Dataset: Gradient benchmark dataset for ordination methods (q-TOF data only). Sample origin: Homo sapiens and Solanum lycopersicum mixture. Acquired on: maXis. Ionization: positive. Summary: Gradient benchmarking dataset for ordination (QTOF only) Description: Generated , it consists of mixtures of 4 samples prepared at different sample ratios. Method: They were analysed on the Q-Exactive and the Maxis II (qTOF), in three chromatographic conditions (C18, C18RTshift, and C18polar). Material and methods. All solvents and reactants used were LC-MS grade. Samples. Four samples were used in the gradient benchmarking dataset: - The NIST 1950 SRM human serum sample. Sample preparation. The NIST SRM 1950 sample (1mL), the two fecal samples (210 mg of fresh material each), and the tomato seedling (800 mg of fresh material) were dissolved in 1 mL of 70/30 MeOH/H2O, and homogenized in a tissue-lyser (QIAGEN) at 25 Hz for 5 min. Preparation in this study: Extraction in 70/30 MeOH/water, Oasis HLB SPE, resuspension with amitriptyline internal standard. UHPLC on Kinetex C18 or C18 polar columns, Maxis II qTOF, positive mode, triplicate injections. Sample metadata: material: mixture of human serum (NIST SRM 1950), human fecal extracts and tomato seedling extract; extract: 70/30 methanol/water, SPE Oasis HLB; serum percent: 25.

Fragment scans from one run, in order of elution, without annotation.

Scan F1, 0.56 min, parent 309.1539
276.095 , 246 | 275.091 , 1000 | 274.049 , 92 | 263.065 , 69 | 261.074 , 63 | 260.068 , 220 | 242.056 , 138 | 232.067 , 53 | 231.065 , 408 | 226.080 , 98 | 225.076 , 777 | 220.036 , 120 | 203.033 , 58 | 202.063 , 52 | 182.053 , 83 | 181.049 , 947 | 173.052 , 102 | 160.051 , 50 | 151.040 , 119 | 129.025 , 173 | 120.081 , 59 | 104.105 , 59

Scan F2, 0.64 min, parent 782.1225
623.027 , 25 | 622.029 , 201 | 621.965 , 21 | 161.107 , 110 | 145.084 , 116 | 144.080 , 1000

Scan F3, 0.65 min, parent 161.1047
155.059 , 153 | 145.082 , 131 | 144.079 , 1000 | 143.072 , 859 | 142.064 , 97 | 129.054 , 26 | 128.048 , 64 | 127.052 , 86 | 118.067 , 29 | 117.067 , 275 | 117.058 , 244 | 116.058 , 101 | 115.052 , 392 | 103.054 , 32 | 91.052 , 109 | 90.046 , 25

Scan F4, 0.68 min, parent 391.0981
287.057 , 144 | 275.051 , 91 | 247.061 , 215 | 229.046 , 72 | 224.062 , 96 | 223.060 , 1000 | 223.015 , 78 | 205.047 , 53 | 191.075 , 44 | 179.070 , 42 | 179.032 , 144 | 177.052 , 90 | 165.055 , 84 | 163.042 , 76 | 153.048 , 49 | 153.020 , 240 | 151.032 , 42 | 149.023 , 93 | 139.035 , 84 | 136.076 , 97 | 127.037 , 114 | 123.041 , 64

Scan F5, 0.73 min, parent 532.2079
475.157 , 44 | 474.146 , 372 | 473.142 , 1000 | 473.073 , 80 | 472.965 , 47 | 429.110 , 67 | 357.134 , 51 | 343.116 , 42 | 342.109 , 65 | 327.126 , 40 | 325.109 , 44 | 297.115 , 71 | 293.082 , 60 | 287.054 , 48 | 275.096 , 150 | 265.092 , 91 | 261.069 , 68 | 231.064 , 74 | 225.072 , 50 | 143.033 , 95 | 129.099 , 52 | 123.043 , 49

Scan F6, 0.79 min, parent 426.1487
426.154 , 1000 | 408.149 , 253 | 408.087 , 61 | 391.139 , 96 | 390.131 , 101 | 355.202 , 75 | 339.218 , 110 | 302.101 , 111 | 285.095 , 154 | 284.086 , 73 | 273.103 , 95 | 272.088 , 212 | 261.102 , 65 | 260.090 , 214 | 259.086 , 148 | 255.076 , 63 | 254.083 , 244 | 242.079 , 127 | 241.085 , 82 | 150.040 , 62 | 149.060 , 59 | 136.071 , 73

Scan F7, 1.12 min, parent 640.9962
641.001 , 72 | 637.964 , 51 | 603.021 , 122 | 602.020 , 1000 | 582.018 , 78 | 562.014 , 101 | 540.019 , 65 | 539.010 , 51 | 517.996 , 110 | 457.983 , 78 | 455.982 , 64 | 393.963 , 77 | 337.204 , 57 | 261.026 , 54 | 122.075 , 58 | 99.998 , 67

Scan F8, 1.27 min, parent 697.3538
622.020 , 1000 | 468.023 , 500 | 339.218 , 506 | 125.993 , 506

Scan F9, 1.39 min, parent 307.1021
307.105 , 142 | 263.114 , 35 | 262.106 , 187 | 261.102 , 1000 | 248.090 , 29 | 233.076 , 20 | 231.094 , 22 | 188.064 , 45 | 170.058 , 35 | 167.055 , 29 | 146.056 , 71 | 144.078 , 48 | 144.041 , 23 | 118.067 , 23

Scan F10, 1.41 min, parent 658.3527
602.023 , 1000 | 518.005 , 317 | 335.177 , 325 | 171.981 , 329

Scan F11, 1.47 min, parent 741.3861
741.388 , 1000 | 622.016 , 84 | 287.144 , 42 | 178.092 , 37

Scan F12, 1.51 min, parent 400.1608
397.964 , 64 | 395.971 , 95 | 393.973 , 69 | 375.967 , 74 | 373.962 , 121 | 357.230 , 72 | 353.967 , 88 | 352.205 , 77 | 339.211 , 64 | 311.945 , 101 | 289.945 , 86 | 274.931 , 67 | 248.923 , 55 | 247.934 , 85 | 247.124 , 80 | 222.113 , 135 | 221.107 , 1000 | 151.980 , 146 | 133.971 , 562 | 131.969 , 61 | 115.959 , 303 | 113.960 , 111

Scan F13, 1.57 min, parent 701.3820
699.351 , 415 | 644.011 , 602 | 622.021 , 1000 | 354.722 , 358 | 181.052 , 354

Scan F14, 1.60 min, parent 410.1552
394.158 , 70 | 393.975 , 56 | 393.150 , 330 | 392.149 , 1000 | 374.135 , 196 | 357.231 , 53 | 340.227 , 62 | 339.222 , 215 | 303.107 , 59 | 302.111 , 117 | 295.060 , 52 | 286.104 , 88 | 285.098 , 470 | 273.102 , 174 | 272.089 , 438 | 271.080 , 90 | 259.085 , 98 | 258.073 , 58 | 254.081 , 288 | 210.112 , 65 | 120.076 , 88 | 107.048 , 76

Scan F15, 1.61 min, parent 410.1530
393.156 , 272 | 392.148 , 1000 | 375.139 , 86 | 374.139 , 252 | 361.125 , 38 | 357.228 , 62 | 339.219 , 216 | 286.109 , 74 | 285.101 , 504 | 284.091 , 75 | 273.101 , 129 | 272.092 , 236 | 267.084 , 50 | 259.083 , 131 | 254.082 , 129 | 211.099 , 41 | 135.045 , 38 | 133.064 , 54 | 132.965 , 37 | 120.076 , 37 | 102.948 , 47 | 95.053 , 49

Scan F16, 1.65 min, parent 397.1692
397.173 , 75 | 353.183 , 27 | 352.172 , 169 | 351.169 , 987 | 339.214 , 28 | 266.104 , 27 | 247.933 , 34 | 235.111 , 36 | 221.108 , 25 | 191.091 , 121 | 190.086 , 1000 | 164.070 , 150 | 162.089 , 45 | 146.095 , 80 | 144.079 , 65 | 133.969 , 57 | 132.079 , 34 | 131.071 , 62 | 130.061 , 53 | 118.064 , 196 | 117.068 , 35 | 115.956 , 53

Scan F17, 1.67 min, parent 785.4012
785.411 , 1000 | 622.032 , 35 | 602.019 , 35 | 466.785 , 25 | 310.095 , 24 | 263.135 , 32 | 204.078 , 25 | 190.046 , 24 | 136.072 , 34

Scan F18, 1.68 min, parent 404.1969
388.218 , 120 | 373.964 , 177 | 355.209 , 128 | 341.179 , 122 | 338.124 , 230 | 337.203 , 204 | 335.097 , 141 | 262.110 , 125 | 261.098 , 609 | 252.083 , 125 | 251.065 , 139 | 243.114 , 146 | 230.017 , 139 | 209.055 , 149 | 193.072 , 1000 | 192.067 , 241 | 191.051 , 161 | 177.021 , 161 | 141.073 , 125 | 133.974 , 242 | 117.952 , 149 | 88.050 , 126

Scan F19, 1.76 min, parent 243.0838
243.087 , 420 | 217.079 , 92 | 216.077 , 800 | 200.081 , 68 | 199.109 , 54 | 199.065 , 67 | 199.047 , 47 | 198.066 , 821 | 197.081 , 76 | 175.081 , 34 | 173.088 , 140 | 172.086 , 1000 | 171.073 , 40 | 170.072 , 362 | 157.062 , 55 | 145.072 , 184 | 132.068 , 33 | 130.065 , 145 | 118.064 , 79 | 104.051 , 63 | 103.031 , 34 | 92.054 , 50

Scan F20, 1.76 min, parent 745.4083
745.417 , 1000 | 743.210 , 23 | 705.971 , 41 | 622.040 , 30 | 602.017 , 33 | 558.027 , 32 | 521.620 , 24

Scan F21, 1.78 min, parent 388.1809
388.185 , 535 | 371.159 , 64 | 370.173 , 113 | 354.145 , 50 | 353.146 , 168 | 336.127 , 40 | 328.153 , 44 | 311.127 , 112 | 233.091 , 75 | 221.090 , 44 | 192.072 , 166 | 191.070 , 1000 | 179.071 , 98 | 173.058 , 62 | 163.076 , 84 | 151.037 , 72 | 137.067 , 43 | 135.079 , 49 | 133.064 , 666 | 121.062 , 48 | 112.084 , 80 | 107.048 , 44

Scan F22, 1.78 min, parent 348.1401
245.933 , 47 | 243.077 , 62 | 242.106 , 208 | 204.991 , 50 | 188.044 , 64 | 142.979 , 45 | 137.064 , 55 | 136.062 , 1000 | 135.116 , 60 | 108.048 , 140 | 107.046 , 246

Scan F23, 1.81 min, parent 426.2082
365.158 , 780 | 357.152 , 695 | 349.189 , 771 | 335.163 , 729 | 331.219 , 1000 | 305.151 , 830 | 233.061 , 712 | 209.048 , 678 | 207.049 , 932 | 188.076 , 652 | 180.065 , 737 | 175.036 , 712 | 167.075 , 763 | 155.044 , 695 | 144.991 , 669 | 125.981 , 678 | 118.063 , 652 | 95.049 , 780

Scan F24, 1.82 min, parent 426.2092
419.221 , 597 | 393.208 , 673 | 349.180 , 530 | 347.165 , 882 | 337.197 , 434 | 331.171 , 485 | 314.126 , 413 | 310.079 , 479 | 277.094 , 561 | 269.144 , 485 | 263.094 , 505 | 244.101 , 459 | 228.098 , 1000 | 212.143 , 423 | 203.067 , 612 | 133.081 , 510

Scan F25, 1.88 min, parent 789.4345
729.949 , 1000 | 339.223 , 889

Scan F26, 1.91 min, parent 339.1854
182.081 , 102 | 165.075 , 74 | 164.070 , 1000 | 148.076 , 25 | 137.075 , 55 | 136.074 , 430

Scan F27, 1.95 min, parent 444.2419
337.212 , 106 | 318.154 , 112 | 317.143 , 328 | 303.143 , 104 | 302.149 , 205 | 301.153 , 1000 | 299.137 , 199 | 293.185 , 85 | 283.139 , 113 | 281.130 , 82 | 259.143 , 132 | 256.140 , 71 | 237.076 , 78 | 229.128 , 111 | 227.119 , 174 | 168.102 , 285 | 166.086 , 130 | 154.087 , 110 | 152.070 , 296 | 150.086 , 83 | 150.053 , 327 | 126.091 , 167

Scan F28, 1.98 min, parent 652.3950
652.400 , 497 | 634.385 , 154 | 622.028 , 80 | 602.022 , 106 | 594.370 , 108 | 593.387 , 333 | 592.381 , 1000 | 575.372 , 113 | 574.379 , 359 | 546.345 , 110 | 545.355 , 250 | 435.269 , 209 | 273.220 , 147 | 256.213 , 135 | 255.211 , 605 | 182.116 , 100 | 165.091 , 87 | 163.114 , 67 | 161.129 , 201 | 161.093 , 97 | 159.118 , 71 | 147.117 , 88

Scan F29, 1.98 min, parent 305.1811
270.156 , 53 | 245.163 , 126 | 245.131 , 45 | 239.986 , 41 | 231.864 , 52 | 230.100 , 74 | 218.163 , 51 | 181.109 , 77 | 180.102 , 1000 | 171.115 , 41 | 168.087 , 45 | 166.084 , 139 | 162.088 , 199 | 138.093 , 177 | 125.081 , 43 | 124.076 , 133 | 122.081 , 46 | 120.082 , 109 | 96.089 , 84 | 96.046 , 66 | 95.084 , 51 | 91.054 , 87

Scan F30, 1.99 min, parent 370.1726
370.176 , 1000 | 355.958 , 168 | 353.963 , 122 | 353.152 , 65 | 352.165 , 811 | 352.093 , 72 | 331.950 , 63 | 310.112 , 63 | 285.952 , 142 | 262.116 , 82 | 247.935 , 149 | 245.938 , 97 | 244.115 , 112 | 243.941 , 80 | 232.107 , 269 | 220.109 , 102 | 216.086 , 102 | 203.090 , 68 | 176.077 , 71 | 136.992 , 82 | 110.066 , 106 | 107.087 , 78

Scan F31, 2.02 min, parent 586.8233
559.016 , 139 | 558.020 , 1000 | 503.247 , 115 | 481.260 , 164 | 477.237 , 91 | 475.984 , 169 | 455.988 , 165 | 437.240 , 186 | 393.204 , 127 | 375.209 , 109 | 349.185 , 249 | 321.134 , 95 | 305.155 , 109 | 277.100 , 125 | 261.133 , 151 | 243.125 , 99 | 218.108 , 103 | 217.103 , 230 | 197.079 , 99 | 133.084 , 241 | 131.069 , 127 | 89.058 , 222

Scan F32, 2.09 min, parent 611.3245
609.323 , 80 | 608.819 , 116 | 608.308 , 212 | 593.333 , 55 | 525.283 , 75 | 487.263 , 293 | 486.260 , 890 | 471.272 , 325 | 470.265 , 1000 | 437.235 , 168 | 393.208 , 125 | 349.181 , 92 | 346.184 , 170 | 345.178 , 799 | 345.125 , 54 | 344.162 , 65 | 305.157 , 70 | 180.102 , 61 | 177.110 , 57 | 173.079 , 58 | 166.082 , 52 | 133.081 , 101

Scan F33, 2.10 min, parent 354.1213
280.094 , 52 | 279.095 , 188 | 255.063 , 23 | 254.081 , 143 | 253.079 , 865 | 247.121 , 62 | 228.044 , 21 | 222.109 , 61 | 221.108 , 448 | 212.036 , 52 | 211.039 , 164 | 210.037 , 1000 | 209.028 , 51 | 196.097 , 151 | 137.083 , 24 | 136.078 , 21

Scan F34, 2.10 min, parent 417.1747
400.154 , 201 | 355.160 , 43 | 354.145 , 44 | 340.140 , 62 | 306.111 , 73 | 295.114 , 121 | 294.111 , 763 | 262.123 , 45 | 253.104 , 54 | 252.101 , 177 | 248.099 , 48 | 238.120 , 62 | 238.035 , 43 | 237.111 , 168 | 236.105 , 1000 | 215.018 , 39 | 205.091 , 43 | 202.087 , 40 | 189.071 , 72 | 188.070 , 122 | 146.061 , 41 | 107.048 , 558

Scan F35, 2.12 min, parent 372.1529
372.158 , 177 | 370.192 , 23 | 355.953 , 34 | 353.954 , 23 | 271.935 , 23 | 247.937 , 26 | 180.100 , 24 | 180.058 , 27 | 177.085 , 127 | 176.081 , 1000 | 149.054 , 61 | 148.086 , 167 | 148.050 , 491 | 133.074 , 28

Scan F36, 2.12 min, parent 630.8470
609.323 , 256 | 525.283 , 286 | 522.254 , 241 | 481.268 , 649 | 463.252 , 267 | 437.233 , 535 | 433.196 , 245 | 419.224 , 299 | 393.204 , 1000 | 349.179 , 585 | 321.125 , 232 | 305.159 , 923 | 261.134 , 676 | 256.086 , 250 | 251.078 , 387 | 243.118 , 282 | 217.108 , 290 | 180.100 , 237 | 177.112 , 430 | 155.065 , 262 | 133.085 , 951 | 89.059 , 434

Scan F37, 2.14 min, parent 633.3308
633.336 , 1000 | 631.830 , 57 | 631.338 , 81 | 630.832 , 135 | 630.330 , 146 | 569.316 , 63 | 525.284 , 104 | 482.270 , 54 | 481.261 , 89 | 469.265 , 55 | 437.236 , 124 | 393.208 , 214 | 349.185 , 125 | 344.172 , 403 | 343.163 , 190 | 305.156 , 90 | 261.125 , 103 | 243.118 , 55 | 217.103 , 72 | 177.109 , 80 | 173.076 , 44 | 133.083 , 162

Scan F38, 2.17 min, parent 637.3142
637.324 , 246 | 602.023 , 34 | 513.240 , 23 | 512.241 , 132 | 470.261 , 67 | 469.256 , 154 | 346.184 , 24 | 345.175 , 214 | 344.172 , 1000 | 343.164 , 357 | 271.147 , 28

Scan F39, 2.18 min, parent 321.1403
304.112 , 102 | 259.117 , 210 | 258.112 , 1000 | 257.128 , 240 | 243.113 , 99 | 231.120 , 130 | 230.117 , 713 | 229.130 , 161 | 217.104 , 145 | 216.101 , 764 | 212.108 , 126 | 202.122 , 134 | 191.084 , 122 | 190.085 , 638 | 188.110 , 122 | 166.048 , 156 | 165.074 , 95 | 164.070 , 282 | 162.088 , 98 | 138.092 , 121 | 138.055 , 149 | 121.062 , 125

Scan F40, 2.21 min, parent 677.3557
675.340 , 306 | 674.851 , 707 | 674.358 , 1000 | 525.282 , 278 | 482.268 , 232 | 481.257 , 398 | 437.238 , 809 | 393.210 , 359 | 375.200 , 201 | 371.163 , 198 | 349.186 , 494 | 305.162 , 377 | 263.126 , 291 | 261.132 , 640 | 243.123 , 226 | 236.131 , 215 | 217.103 , 379 | 177.113 , 272 | 137.059 , 201 | 133.084 , 975 | 125.063 , 228 | 87.043 , 285

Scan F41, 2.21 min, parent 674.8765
610.312 , 196 | 569.312 , 222 | 525.297 , 320 | 481.258 , 861 | 460.236 , 175 | 437.234 , 1000 | 419.222 , 193 | 393.208 , 501 | 349.183 , 315 | 334.228 , 177 | 305.158 , 704 | 287.146 , 197 | 261.132 , 329 | 236.126 , 649 | 227.112 , 254 | 205.086 , 252 | 177.114 , 395 | 148.041 , 187 | 137.058 , 236 | 133.085 , 971 | 111.042 , 197 | 89.056 , 222

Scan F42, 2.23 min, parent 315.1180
279.103 , 104 | 269.117 , 33 | 264.081 , 53 | 261.093 , 70 | 233.096 , 40 | 203.077 , 44 | 190.059 , 63 | 175.074 , 86 | 165.053 , 99 | 163.076 , 55 | 161.057 , 81 | 149.059 , 118 | 146.067 , 117 | 145.064 , 547 | 137.059 , 52 | 134.067 , 116 | 133.064 , 1000 | 123.043 , 496 | 117.071 , 36 | 107.048 , 223 | 105.069 , 215 | 103.053 , 73

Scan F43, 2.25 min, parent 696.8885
695.329 , 181 | 694.235 , 166 | 622.028 , 193 | 613.341 , 265 | 569.318 , 329 | 526.305 , 178 | 525.291 , 323 | 482.255 , 182 | 481.263 , 658 | 437.236 , 731 | 393.210 , 618 | 383.157 , 175 | 375.200 , 166 | 371.223 , 232 | 350.196 , 211 | 349.180 , 484 | 305.156 , 377 | 261.139 , 303 | 251.080 , 188 | 177.113 , 389 | 133.085 , 1000 | 89.058 , 250

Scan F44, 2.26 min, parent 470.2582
346.184 , 157 | 346.136 , 28 | 345.179 , 1000 | 344.173 , 77 | 327.167 , 26 | 303.169 , 47 | 286.165 , 30 | 285.158 , 60 | 277.093 , 31 | 272.148 , 26 | 271.142 , 25 | 180.100 , 52 | 178.084 , 23 | 166.085 , 136 | 126.090 , 51 | 100.989 , 25

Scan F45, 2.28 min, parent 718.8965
569.320 , 514 | 547.264 , 275 | 525.282 , 715 | 481.262 , 953 | 477.251 , 237 | 453.098 , 237 | 437.235 , 795 | 393.209 , 687 | 371.171 , 371 | 349.183 , 785 | 305.158 , 392 | 287.147 , 259 | 261.128 , 478 | 217.106 , 221 | 177.108 , 586 | 177.075 , 223 | 175.085 , 267 | 156.083 , 277 | 155.073 , 219 | 149.059 , 251 | 133.084 , 1000 | 129.104 , 249

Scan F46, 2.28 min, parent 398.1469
298.977 , 20 | 280.098 , 40 | 279.095 , 208 | 255.076 , 35 | 254.080 , 149 | 253.079 , 1000 | 248.132 , 22 | 247.933 , 31 | 247.123 , 104 | 222.112 , 49 | 221.105 , 342 | 210.038 , 159 | 172.094 , 69 | 133.969 , 34 | 115.959 , 39

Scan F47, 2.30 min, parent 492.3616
476.361 , 47 | 475.361 , 297 | 474.357 , 1000 | 299.237 , 35 | 281.225 , 23 | 196.107 , 30 | 156.102 , 21 | 147.118 , 21 | 128.070 , 191

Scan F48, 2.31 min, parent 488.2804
488.286 , 104 | 474.358 , 137 | 437.234 , 35 | 277.102 , 20 | 207.057 , 22 | 197.111 , 121 | 196.108 , 1000 | 184.107 , 73 | 180.102 , 40 | 179.102 , 23 | 178.099 , 214 | 133.061 , 29 | 128.072 , 37

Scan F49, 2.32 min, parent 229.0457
229.050 , 116 | 200.044 , 22 | 195.055 , 29 | 186.063 , 52 | 185.058 , 285 | 184.051 , 113 | 183.042 , 29 | 173.060 , 65 | 168.054 , 58 | 158.068 , 133 | 157.064 , 1000 | 155.058 , 97 | 145.062 , 39 | 140.059 , 37 | 139.053 , 157 | 131.048 , 70 | 130.069 , 22 | 129.069 , 182 | 128.060 , 327 | 127.054 , 44 | 115.053 , 31 | 103.052 , 22

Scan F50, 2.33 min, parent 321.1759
293.183 , 24 | 276.169 , 25 | 275.182 , 27 | 261.159 , 57 | 233.165 , 79 | 228.042 , 34 | 196.097 , 220 | 194.117 , 63 | 179.087 , 51 | 178.085 , 245 | 169.105 , 47 | 168.101 , 443 | 151.095 , 129 | 150.090 , 811 | 149.087 , 25 | 137.075 , 47 | 136.074 , 1000 | 134.095 , 95 | 126.090 , 122 | 109.085 , 72 | 108.079 , 815 | 103.056 , 21

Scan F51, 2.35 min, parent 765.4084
765.415 , 1000 | 763.417 , 73 | 762.900 , 133 | 762.417 , 103 | 622.034 , 68 | 614.346 , 70 | 569.304 , 73 | 525.287 , 150 | 481.263 , 68 | 437.233 , 208 | 393.206 , 143 | 377.144 , 111 | 349.183 , 201 | 331.132 , 70 | 243.128 , 77 | 229.047 , 155 | 177.114 , 101 | 169.101 , 77 | 167.067 , 82 | 133.086 , 126 | 133.070 , 77 | 110.069 , 75

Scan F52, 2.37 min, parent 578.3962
578.404 , 1000 | 562.400 , 9 | 561.399 , 45 | 560.395 , 111 | 560.341 , 8 | 435.274 , 31 | 274.215 , 8 | 273.223 , 20 | 256.215 , 40 | 255.210 , 233 | 215.184 , 9 | 173.131 , 20 | 162.136 , 12 | 161.131 , 87 | 159.114 , 12 | 147.117 , 37 | 145.099 , 13 | 135.122 , 10 | 126.126 , 10 | 124.110 , 8 | 120.083 , 11 | 114.090 , 33

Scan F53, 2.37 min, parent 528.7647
528.771 , 1000 | 527.219 , 139 | 520.261 , 130 | 519.765 , 142 | 481.258 , 85 | 479.138 , 89 | 457.717 , 65 | 457.211 , 121 | 437.229 , 79 | 417.355 , 110 | 416.351 , 249 | 349.180 , 107 | 341.072 , 82 | 283.071 , 73 | 255.207 , 202 | 199.093 , 77 | 161.132 , 211 | 147.116 , 124 | 145.049 , 62 | 126.127 , 63 | 124.109 , 60 | 110.104 , 78

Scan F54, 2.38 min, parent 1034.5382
1034.551 , 1000 | 898.629 , 18 | 833.105 , 19 | 642.142 , 19 | 622.044 , 42 | 578.401 , 40 | 436.277 , 19 | 417.354 , 32 | 416.348 , 85 | 399.348 , 26 | 398.339 , 20 | 318.037 , 18 | 273.221 , 44 | 255.211 , 52 | 151.037 , 21 | 133.062 , 28 | 115.033 , 21

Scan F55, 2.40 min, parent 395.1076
378.099 , 39 | 377.101 , 241 | 362.128 , 46 | 339.228 , 53 | 337.199 , 60 | 297.090 , 39 | 281.121 , 44 | 275.116 , 53 | 273.173 , 83 | 269.049 , 62 | 259.081 , 42 | 258.044 , 127 | 257.042 , 1000 | 253.082 , 52 | 245.045 , 257 | 203.074 , 46 | 199.080 , 49 | 156.079 , 49 | 133.056 , 65 | 123.040 , 57 | 107.060 , 39 | 99.999 , 41

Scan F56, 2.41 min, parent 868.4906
612.270 , 553 | 552.945 , 588 | 539.190 , 560 | 537.241 , 546 | 513.178 , 652 | 350.184 , 603 | 304.163 , 574 | 264.053 , 546 | 233.129 , 581 | 217.119 , 659 | 177.112 , 695 | 155.063 , 588 | 136.070 , 1000 | 129.098 , 659 | 126.053 , 581

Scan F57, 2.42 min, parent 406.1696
360.169 , 37 | 339.223 , 48 | 321.216 , 29 | 307.110 , 46 | 290.099 , 38 | 289.095 , 66 | 287.142 , 22 | 263.126 , 34 | 262.105 , 172 | 261.101 , 1000 | 246.087 , 32 | 239.063 , 22 | 225.083 , 20 | 189.043 , 22 | 186.104 , 30 | 174.127 , 22 | 170.061 , 42 | 144.077 , 46 | 130.070 , 38 | 123.044 , 37

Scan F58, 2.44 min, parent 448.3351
432.338 , 41 | 431.334 , 267 | 430.331 , 1000 | 412.320 , 24 | 383.293 , 38 | 274.224 , 40 | 273.221 , 188 | 255.211 , 86 | 161.131 , 100 | 156.102 , 21 | 128.069 , 40

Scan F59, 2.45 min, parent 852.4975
852.510 , 1000 | 850.465 , 5

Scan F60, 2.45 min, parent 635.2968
635.298 , 123 | 633.295 , 55 | 622.022 , 68 | 512.237 , 65 | 511.223 , 272 | 510.222 , 1000 | 450.171 , 56 | 379.160 , 67 | 359.119 , 57 | 357.074 , 71 | 344.178 , 53 | 344.127 , 83 | 343.128 , 271 | 342.139 , 51 | 287.119 , 81 | 236.108 , 83 | 180.101 , 117 | 137.058 , 61 | 136.071 , 79 | 133.063 , 119 | 120.078 , 58 | 107.047 , 67

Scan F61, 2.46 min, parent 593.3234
593.331 , 489 | 591.319 , 145 | 472.263 , 31 | 471.266 , 142 | 470.261 , 398 | 469.255 , 265 | 469.210 , 29 | 468.249 , 938 | 467.239 , 77 | 466.233 , 123 | 438.239 , 52 | 346.183 , 205 | 345.179 , 900 | 344.171 , 1000 | 343.164 , 664 | 325.150 , 31 | 254.172 , 48 | 180.102 , 50 | 178.086 , 29 | 166.085 , 134 | 136.076 , 35 | 126.090 , 65

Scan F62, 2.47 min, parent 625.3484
623.032 , 298 | 622.029 , 1000 | 594.337 , 29 | 593.333 , 80 | 558.018 , 40 | 541.008 , 39 | 540.006 , 134 | 477.990 , 50 | 475.995 , 31 | 469.252 , 45 | 468.249 , 140 | 455.988 , 23 | 393.970 , 37 | 344.172 , 57 | 343.167 , 24

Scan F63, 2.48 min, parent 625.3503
623.031 , 300 | 622.028 , 1000 | 594.336 , 32 | 593.332 , 80 | 558.017 , 45 | 541.008 , 36 | 540.006 , 149 | 477.989 , 59 | 475.993 , 34 | 469.253 , 47 | 468.248 , 142 | 455.987 , 29 | 415.971 , 21 | 413.976 , 22 | 393.970 , 38 | 344.173 , 51 | 331.952 , 20
